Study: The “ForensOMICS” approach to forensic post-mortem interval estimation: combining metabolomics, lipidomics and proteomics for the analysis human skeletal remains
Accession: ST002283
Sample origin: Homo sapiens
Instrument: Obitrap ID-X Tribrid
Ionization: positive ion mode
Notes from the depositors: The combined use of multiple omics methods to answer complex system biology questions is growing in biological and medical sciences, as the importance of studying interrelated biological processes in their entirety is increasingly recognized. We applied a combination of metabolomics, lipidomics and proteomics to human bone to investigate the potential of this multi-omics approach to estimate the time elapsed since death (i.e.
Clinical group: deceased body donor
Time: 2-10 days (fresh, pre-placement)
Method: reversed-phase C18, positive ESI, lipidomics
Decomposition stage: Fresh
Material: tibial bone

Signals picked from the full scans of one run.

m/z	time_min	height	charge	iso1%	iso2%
537.5353	8.07	1.3e6	1	40	-
852.6918	8.07	1.0e6	-	-	-
842.6698	8.07	9.0e5	-	-	-
832.6654	8.07	7.7e5	1	62	-
582.5929	8.07	7.7e5	-	-	-
762.6233	8.07	4.1e5	-	-	-
638.9727	8.07	4.1e5	-	-	-
541.4503	8.07	3.5e5	-	-	-
864.6903	8.08	1.6e6	1	66	-
863.6783	8.08	7.4e5	-	-	-
466.4104	8.08	6.1e5	-	-	-
519.0426	8.08	4.7e5	-	-	-
738.5878	8.08	4.4e5	-	-	-
750.6233	8.08	4.2e5	-	-	-
954.7503	8.08	4.0e5	-	-	-
656.5822	8.08	3.8e5	-	-	-
849.2726	8.08	3.7e5	-	-	-
1018.8252	8.08	3.7e5	-	-	-
760.6087	8.08	3.5e5	-	-	-
483.8785	8.08	3.5e5	-	-	-
563.7373	8.08	3.2e5	-	-	-
1038.7796	8.08	3.2e5	-	-	-
640.5335	8.09	4.2e5	-	-	-
788.6398	8.09	3.7e5	-	-	-
700.5577	8.09	3.2e5	-	-	-
422.3844	8.10	6.9e5	-	-	-
684.5579	8.10	5.7e5	1	52	-
888.6917	8.10	3.6e5	-	-	-
684.6138	8.10	3.3e5	-	-	-
660.5559	8.11	6.6e5	-	-	-
710.5554	8.11	3.9e5	-	-	-
793.6363	8.11	3.7e5	-	-	-
673.4940	8.12	3.9e5	-	-	-
736.5724	8.15	3.3e5	-	-	-
946.1528	8.15	3.2e5	-	-	-
534.5244	8.16	1.9e6	1	43	-
738.6235	8.16	1.5e6	1	54	16
710.5927	8.16	1.3e6	1	44	-
724.5720	8.16	1.1e6	1	39	-
912.7476	8.16	1.1e6	-	-	-
914.7070	8.16	5.9e5	-	-	-
510.4364	8.16	5.5e5	-	-	-
964.7161	8.16	5.3e5	-	-	-
784.6278	8.16	4.0e5	-	-	-
854.7051	8.16	3.9e5	-	-	-
807.6516	8.16	3.5e5	-	-	-
554.4623	8.16	3.3e5	-	-	-
777.6428	8.16	3.3e5	-	-	-
554.4257	8.16	3.1e5	-	-	-
553.7249	8.17	5.9e5	-	-	-
519.3770	8.17	4.0e5	-	-	-
1174.3564	8.17	3.7e5	-	-	-
750.5874	8.18	1.3e6	1	61	-
1146.3258	8.18	8.0e5	1	111	102
574.5168	8.18	4.0e5	-	-	-
747.6376	8.18	3.1e5	-	-	-
797.6670	8.19	6.4e5	-	-	-
1175.3572	8.19	5.3e5	1	85	-
932.7150	8.19	5.2e5	-	-	-
726.5863	8.19	5.1e5	1	68	-
364.3423	8.19	4.2e5	-	-	-
880.6842	8.19	3.6e5	-	-	-
491.8761	8.19	3.5e5	-	-	-
1097.7956	8.19	3.4e5	-	-	-
1007.7936	8.19	3.2e5	-	-	-
622.5405	8.20	5.5e5	-	-	-
781.6360	8.20	3.6e5	-	-	-
696.5767	8.20	3.4e5	-	-	-
580.4293	8.21	3.9e5	-	-	-
464.3737	8.21	3.9e5	-	-	-
888.1108	8.22	3.7e5	-	-	-
540.5348	8.23	5.0e5	-	-	-
469.3609	8.23	3.6e5	-	-	-
583.0759	8.23	3.3e5	-	-	-
933.7931	8.24	1.2e6	-	-	-
851.7120	8.24	1.0e6	1	43	-
814.6389	8.24	8.1e5	-	-	-
539.0495	8.24	5.4e5	-	-	-
1028.7754	8.24	4.1e5	-	-	-
596.5060	8.24	3.7e5	-	-	-
704.5424	8.24	3.6e5	-	-	-
822.6430	8.24	3.1e5	-	-	-
480.3898	8.24	3.1e5	-	-	-
923.6929	8.25	1.1e6	1	60	-
752.6021	8.25	1.0e6	1	64	-
909.7161	8.25	1.0e6	-	-	-
823.6840	8.25	8.9e5	1	43	-
747.5669	8.25	7.3e5	-	-	-
672.5255	8.25	6.8e5	-	-	-
868.6857	8.25	6.8e5	-	-	-
840.6550	8.25	6.8e5	-	-	-
802.6547	8.25	5.2e5	-	-	-
568.4006	8.25	4.4e5	3	73	-
585.4766	8.25	4.2e5	-	-	-
843.6735	8.25	4.1e5	-	-	-
856.6831	8.25	3.8e5	1	69	-
585.4406	8.25	3.5e5	-	-	-
752.6388	8.25	3.3e5	-	-	-
717.5205	8.25	3.2e5	-	-	-
877.7278	8.25	1.8e6	1	65	-
935.7325	8.25	1.7e6	-	-	-
854.6707	8.25	5.7e5	1	61	-
1002.7571	8.25	5.2e5	-	-	-
534.3874	8.25	3.9e5	-	-	-
815.0777	8.25	3.3e5	-	-	-
470.3507	8.26	3.2e5	-	-	-
577.7441	8.27	7.5e5	-	-	-
378.3584	8.27	6.9e5	-	-	-
799.6047	8.27	3.2e5	-	-	-
841.6580	8.27	3.1e5	-	-	-
781.6202	8.28	1.2e6	1	68	31
891.7091	8.28	6.9e5	-	-	-
970.7661	8.29	1.0e6	-	-	-
993.7462	8.30	9.8e5	-	-	-
645.4975	8.30	7.7e5	-	-	-
774.6238	8.30	6.3e5	-	-	-
1184.8435	8.30	5.3e5	-	-	-
572.4638	8.30	3.3e5	-	-	-
438.3428	8.30	3.2e5	-	-	-
682.5612	8.31	4.2e5	-	-	-
554.0591	8.31	3.9e5	-	-	-
1019.7552	8.31	3.3e5	-	-	-
524.7087	8.31	3.2e5	-	-	-
822.6801	8.32	1.4e6	-	-	-
818.6493	8.32	8.4e5	1	59	-
940.7227	8.32	4.2e5	-	-	-
576.4109	8.32	4.0e5	-	-	-
421.3526	8.32	3.8e5	-	-	-
634.5401	8.33	7.3e5	-	-	-
976.7423	8.33	3.8e5	-	-	-
887.6081	8.33	3.6e5	-	-	-
673.4939	8.33	3.2e5	-	-	-
803.6624	8.34	1.4e6	-	-	-
1030.7902	8.34	3.4e5	-	-	-
943.7264	8.35	1.9e6	-	-	-
728.6012	8.35	1.5e6	-	-	-
684.2026	8.35	1.1e6	1	67	50
821.6682	8.35	1.1e6	-	-	-
807.6366	8.35	9.5e5	1	74	-
849.6990	8.35	9.2e5	-	-	-
740.6031	8.35	8.5e5	1	64	-
798.6440	8.35	7.9e5	1	49	-
1008.7394	8.35	6.7e5	-	-	-
907.7002	8.35	6.5e5	-	-	-
825.6202	8.35	4.1e5	-	-	-
822.5728	8.35	4.1e5	-	-	-
757.6370	8.35	4.1e5	-	-	-
959.6929	8.35	3.9e5	-	-	-
767.5795	8.35	3.7e5	-	-	-
1010.7538	8.35	3.6e5	-	-	-
1018.7525	8.35	3.4e5	-	-	-
1021.7727	8.35	3.2e5	-	-	-
635.5436	8.36	3.4e5	-	-	-
778.6183	8.36	1.2e6	-	-	-
712.6058	8.36	3.7e5	-	-	-
700.5570	8.36	3.4e5	-	-	-
836.6595	8.37	1.8e6	1	59	-
985.7100	8.37	4.3e5	-	-	-
977.7438	8.38	4.6e5	-	-	-
727.6283	8.38	3.9e5	-	-	-
848.6953	8.39	1.6e6	-	-	-
369.3521	8.39	1.3e6	-	-	-
708.5769	8.39	1.1e6	1	51	-
810.6440	8.39	9.8e5	-	-	-
779.6217	8.39	6.1e5	-	-	-
688.5856	8.39	5.8e5	-	-	-
592.4193	8.39	5.7e5	-	-	-
622.1043	8.39	5.0e5	-	-	-
583.0761	8.39	4.3e5	-	-	-
590.4832	8.39	3.9e5	-	-	-
694.5613	8.39	3.7e5	-	-	-
1097.7953	8.39	3.6e5	-	-	-
580.4295	8.39	3.5e5	-	-	-
862.6750	8.40	1.7e6	-	-	-
994.7551	8.40	1.2e6	1	55	-
766.6183	8.40	1.2e6	1	46	-
549.4876	8.40	1.2e6	1	41	-
686.5715	8.40	1.1e6	1	47	-
847.6833	8.40	8.7e5	-	-	-
1037.7736	8.40	8.1e5	1	51	-
672.4892	8.40	7.8e5	-	-	-
933.7154	8.40	7.6e5	-	-	-
689.5242	8.40	6.7e5	-	-	-
1140.8178	8.40	6.3e5	1	47	-
602.5142	8.40	6.0e5	-	-	-
850.7104	8.40	5.7e5	-	-	-
832.6335	8.40	5.2e5	-	-	-
906.6985	8.40	5.0e5	-	-	-
983.7951	8.40	4.9e5	-	-	-
1022.7869	8.40	4.0e5	-	-	-
367.3366	8.40	4.0e5	-	-	-
901.7288	8.40	3.9e5	-	-	-
651.4534	8.40	3.9e5	-	-	-
574.4826	8.40	3.4e5	-	-	-
638.9725	8.40	3.3e5	-	-	-
714.6024	8.40	3.3e5	-	-	-
722.5911	8.41	5.8e5	-	-	-
589.4800	8.42	1.2e6	-	-	-
854.6680	8.42	5.2e5	-	-	-
945.6504	8.42	3.9e5	-	-	-
846.6800	8.43	1.4e6	-	-	-
872.6964	8.43	1.1e6	1	58	-
844.6655	8.43	8.8e5	1	65	-
1018.8258	8.43	7.4e5	1	76	-
1181.9850	8.43	5.7e5	1	62	-
720.5773	8.43	3.8e5	-	-	-
880.6140	8.43	3.4e5	-	-	-
856.6834	8.44	4.9e5	1	69	-
734.5929	8.45	1.4e6	-	-	-
700.6076	8.45	5.7e5	-	-	-
553.7243	8.45	4.4e5	-	-	-
636.4454	8.45	3.6e5	3	104	-
947.6926	8.45	3.6e5	-	-	-
729.6054	8.46	1.0e6	-	-	-
770.6478	8.46	8.6e5	1	43	-
742.6196	8.46	7.2e5	1	56	-
757.6356	8.46	6.7e5	-	-	-
760.6096	8.46	5.6e5	-	-	-
793.5952	8.46	4.0e5	-	-	-
881.6873	8.46	3.2e5	-	-	-
583.0757	8.47	3.3e5	-	-	-
978.7578	8.48	9.0e5	-	-	-
882.6995	8.48	6.3e5	-	-	-
999.8009	8.48	6.1e5	-	-	-
958.7325	8.48	5.3e5	-	-	-
871.7401	8.48	4.0e5	-	-	-
1003.7612	8.48	3.8e5	-	-	-
702.5003	8.48	3.6e5	-	-	-
946.1524	8.48	3.3e5	-	-	-
726.6238	8.49	1.6e6	1	38	-
735.5961	8.49	8.4e5	-	-	-
558.4165	8.49	3.9e5	-	-	-
519.0427	8.49	3.7e5	-	-	-
524.5399	8.49	3.6e5	-	-	-
616.9598	8.49	3.3e5	-	-	-
744.5831	8.49	3.3e5	-	-	-
794.6492	8.50	1.7e6	-	-	-
754.6541	8.50	1.2e6	1	37	-
776.5721	8.50	7.3e5	-	-	-
759.5737	8.50	6.6e5	-	-	-
607.0943	8.50	6.3e5	-	-	-
883.7017	8.50	6.0e5	-	-	-
791.5933	8.50	5.2e5	-	-	-
733.5525	8.50	4.9e5	-	-	-
914.7564	8.50	4.9e5	-	-	-
466.3742	8.50	4.5e5	-	-	-
638.9727	8.50	4.0e5	-	-	-
793.0640	8.50	3.9e5	-	-	-
850.6749	8.51	1.9e6	1	53	-
954.7527	8.51	1.8e6	-	-	-
768.6338	8.51	1.7e6	1	51	-
893.7241	8.51	1.2e6	-	-	-
1036.7699	8.51	1.2e6	-	-	-
785.5892	8.51	9.3e5	1	43	-
780.6693	8.51	9.1e5	-	-	-
1004.7728	8.51	7.7e5	-	-	-
781.6723	8.51	7.5e5	-	-	-
593.5137	8.51	6.9e5	-	-	-
760.5768	8.51	5.7e5	-	-	-
631.4698	8.51	5.6e5	-	-	-
815.6771	8.51	5.6e5	-	-	-
1006.7888	8.51	5.5e5	-	-	-
640.5756	8.51	4.8e5	-	-	-
885.7163	8.51	4.6e5	-	-	-
660.9855	8.51	3.9e5	-	-	-
792.6673	8.51	3.8e5	-	-	-
1002.8302	8.51	3.7e5	-	-	-
370.3555	8.51	3.7e5	-	-	-
613.5494	8.51	3.5e5	-	-	-
1097.7948	8.51	3.3e5	-	-	-
912.7467	8.52	1.8e6	-	-	-
890.7065	8.52	1.0e6	-	-	-
970.7382	8.52	9.5e5	-	-	-
878.7052	8.52	7.3e5	-	-	-
908.7140	8.52	6.2e5	-	-	-
677.4659	8.52	3.8e5	-	-	-
683.4825	8.52	3.7e5	-	-	-
568.4004	8.52	3.3e5	-	-	-
888.1096	8.53	3.4e5	-	-	-
408.3324	8.55	4.3e5	-	-	-
815.0762	8.55	3.8e5	-	-	-
819.6524	8.55	3.8e5	-	-	-
476.3069	8.55	3.3e5	-	-	-
696.6496	8.56	1.8e6	1	43	-
853.7273	8.56	9.7e5	1	52	-
588.5323	8.56	5.0e5	-	-	-
714.6031	8.56	3.5e5	-	-	-
826.6763	8.57	1.2e6	-	-	-
748.6083	8.57	9.9e5	1	56	-
469.3931	8.57	7.4e5	-	-	-
979.7616	8.57	6.7e5	-	-	-
592.7537	8.57	5.8e5	-	-	-
482.3692	8.57	5.0e5	-	-	-
620.4368	8.57	4.3e5	-	-	-
657.4854	8.58	9.9e5	-	-	-
439.3825	8.58	7.2e5	-	-	-
886.7295	8.58	4.1e5	-	-	-
1000.7432	8.58	3.4e5	-	-	-
488.3589	8.58	3.3e5	-	-	-
831.6934	8.59	2.0e6	1	47	18
607.4287	8.59	6.5e5	-	-	-
924.1382	8.59	5.9e5	-	-	-
570.4202	8.59	4.6e5	-	-	-
876.6577	8.59	3.4e5	-	-	-
814.6856	8.62	1.0e6	-	-	-
718.6247	8.62	6.1e5	-	-	-
727.5904	8.62	3.7e5	-	-	-
813.6654	8.63	1.9e6	-	-	-
744.6495	8.63	1.6e6	1	49	-
852.6895	8.63	1.1e6	-	-	-
913.7510	8.63	1.0e6	-	-	-
712.5718	8.63	1.0e6	1	43	-
911.7330	8.63	9.9e5	-	-	-
870.7338	8.63	9.6e5	1	47	-
901.7123	8.63	8.0e5	-	-	-
721.5746	8.63	7.6e5	-	-	-
943.7226	8.63	7.6e5	-	-	-
817.6150	8.63	6.3e5	-	-	-
814.6546	8.63	5.6e5	-	-	-
614.4478	8.63	4.5e5	-	-	-
880.6141	8.63	4.1e5	-	-	-
1013.7823	8.63	4.0e5	-	-	-
702.5003	8.63	3.5e5	-	-	-
895.7400	8.64	2.0e6	-	-	-
980.7741	8.64	1.7e6	1	47	-
865.6938	8.64	1.6e6	-	-	-
869.7222	8.64	1.0e6	-	-	-
806.6845	8.64	7.6e5	-	-	-
1125.8251	8.64	7.2e5	-	-	-
1134.7857	8.64	5.9e5	1	74	-
1020.7687	8.64	5.7e5	-	-	-
865.5949	8.64	5.5e5	2	97	-
716.5152	8.64	5.1e5	-	-	-
902.6275	8.64	4.6e5	-	-	-
760.5406	8.64	4.5e5	-	-	-
1009.7409	8.64	4.5e5	-	-	-
580.4294	8.64	4.4e5	-	-	-
977.7444	8.64	4.3e5	-	-	-
854.6692	8.64	4.2e5	-	-	-
528.4067	8.64	4.1e5	-	-	-
946.1528	8.64	4.1e5	-	-	-
887.6080	8.64	3.6e5	-	-	-
869.6459	8.64	3.5e5	-	-	-
568.7342	8.64	3.5e5	-	-	-
510.4001	8.64	3.2e5	-	-	-
432.2805	8.65	4.2e5	-	-	-
843.6308	8.66	6.9e5	1	61	-
984.7471	8.66	5.6e5	-	-	-
934.7309	8.67	1.9e6	-	-	-
662.5717	8.67	1.4e6	1	56	-
910.7300	8.67	1.4e6	-	-	-
917.7241	8.67	1.4e6	-	-	-
592.5660	8.67	1.2e6	1	44	-
898.7624	8.67	8.2e5	-	-	-
618.5815	8.67	7.9e5	-	-	-
811.6044	8.67	7.4e5	1	56	-
899.6948	8.67	6.6e5	-	-	-
921.6793	8.67	6.3e5	-	-	-
923.6357	8.67	4.9e5	-	-	-
884.7088	8.67	4.9e5	-	-	-
906.7329	8.67	4.7e5	-	-	-
574.5555	8.67	4.0e5	-	-	-
1021.7739	8.67	3.5e5	-	-	-
803.6580	8.68	7.5e5	-	-	-
607.4292	8.68	4.7e5	-	-	-
519.0427	8.68	3.7e5	-	-	-
995.8298	8.69	1.2e6	1	32	-
774.6230	8.69	9.4e5	1	48	-
952.8125	8.70	1.9e6	1	51	-
943.7382	8.70	1.4e6	-	-	-
802.6544	8.70	1.3e6	-	-	-
832.6653	8.70	8.7e5	-	-	-
939.6863	8.70	4.6e5	-	-	-
740.6023	8.70	4.2e5	-	-	-
771.6531	8.70	4.1e5	-	-	-
888.6909	8.70	4.0e5	-	-	-
749.6231	8.70	3.2e5	-	-	-
724.6083	8.71	1.0e6	1	56	-
1108.7702	8.71	7.9e5	1	59	-
644.5974	8.71	7.5e5	1	38	-
539.0494	8.71	4.4e5	-	-	-
800.5599	8.71	4.4e5	-	-	-
636.4453	8.71	4.3e5	-	-	-
733.5508	8.71	4.1e5	-	-	-
978.8275	8.72	1.9e6	-	-	-
828.6709	8.72	1.9e6	1	59	-
750.6239	8.72	1.7e6	-	-	-
960.8195	8.72	1.5e6	-	-	-
709.5143	8.72	1.2e6	-	-	-
900.7286	8.72	1.1e6	1	54	-
1080.7965	8.72	1.0e6	-	-	-
879.6108	8.72	8.6e5	1	36	-
800.6386	8.72	8.1e5	1	55	-
738.5874	8.72	8.0e5	1	33	-
1052.7653	8.72	7.4e5	1	65	-
816.6387	8.72	7.0e5	-	-	-
1006.8281	8.72	5.5e5	-	-	-
827.6791	8.72	4.8e5	-	-	-
853.6929	8.72	4.7e5	-	-	-
1008.8039	8.72	4.7e5	-	-	-
